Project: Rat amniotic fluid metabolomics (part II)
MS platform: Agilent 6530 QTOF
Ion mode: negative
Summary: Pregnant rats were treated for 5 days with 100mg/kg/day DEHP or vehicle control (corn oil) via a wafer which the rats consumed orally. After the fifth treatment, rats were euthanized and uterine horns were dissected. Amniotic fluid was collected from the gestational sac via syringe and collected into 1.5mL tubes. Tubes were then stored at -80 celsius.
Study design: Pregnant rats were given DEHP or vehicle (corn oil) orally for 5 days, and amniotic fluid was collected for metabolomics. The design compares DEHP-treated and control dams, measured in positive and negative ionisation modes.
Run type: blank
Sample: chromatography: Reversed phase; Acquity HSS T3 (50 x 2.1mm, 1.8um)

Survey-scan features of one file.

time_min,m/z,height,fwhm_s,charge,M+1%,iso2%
22.32,345.247,3.2e3,3,-,-,-
22.32,552.336,3.0e3,2,-,-,-
22.32,536.403,2.7e3,7,-,-,-
22.32,533.376,2.7e3,4,-,-,-
22.32,738.277,2.5e3,4,1,43,-
22.32,806.501,2.4e3,5,1,48,-
22.32,537.405,1.9e3,2,1,41,-
22.32,637.396,1.6e3,3,-,-,-
22.32,638.369,1.5e3,2,-,-,-
22.32,159.946,1.5e3,10,-,-,-
22.32,670.388,3.7e3,3,1,38,-
22.32,551.392,3.7e3,6,-,-,-
22.32,390.274,2.7e3,9,-,-,-
22.32,960.686,2.3e3,5,1,64,30
22.32,297.154,2.2e3,6,-,-,-
22.32,387.255,2.2e3,5,-,-,-
22.32,609.468,2.1e3,4,-,-,-
22.32,549.376,2.0e3,11,-,-,-
22.32,110.976,1.7e3,6,-,-,-
22.32,325.270,1.7e3,5,-,-,-
22.32,806.261,1.5e3,3,-,-,-
22.32,744.296,1.5e3,3,-,-,-
22.33,381.260,8.2e3,4,1,33,43
22.33,174.955,7.9e3,4,-,-,-
22.33,319.263,5.9e3,2,1,29,-
22.33,299.258,3.6e3,3,-,-,-
22.33,241.217,3.4e3,4,-,-,-
22.33,485.333,2.6e3,3,-,-,-
22.33,604.316,2.1e3,2,1,46,58
22.33,523.363,2.1e3,5,-,-,-
22.33,477.319,2.0e3,4,-,-,-
22.33,163.897,1.8e3,5,-,-,-
22.33,413.256,1.7e3,4,-,-,-
22.33,375.255,1.5e3,4,-,-,-
22.34,367.247,9.3e3,4,-,-,-
22.34,457.353,7.2e3,4,1,36,-
22.34,321.244,4.5e3,3,-,-,-
22.34,369.243,4.4e3,3,-,-,-
22.34,239.201,3.8e3,4,-,-,-
22.34,242.943,2.4e3,4,-,-,-
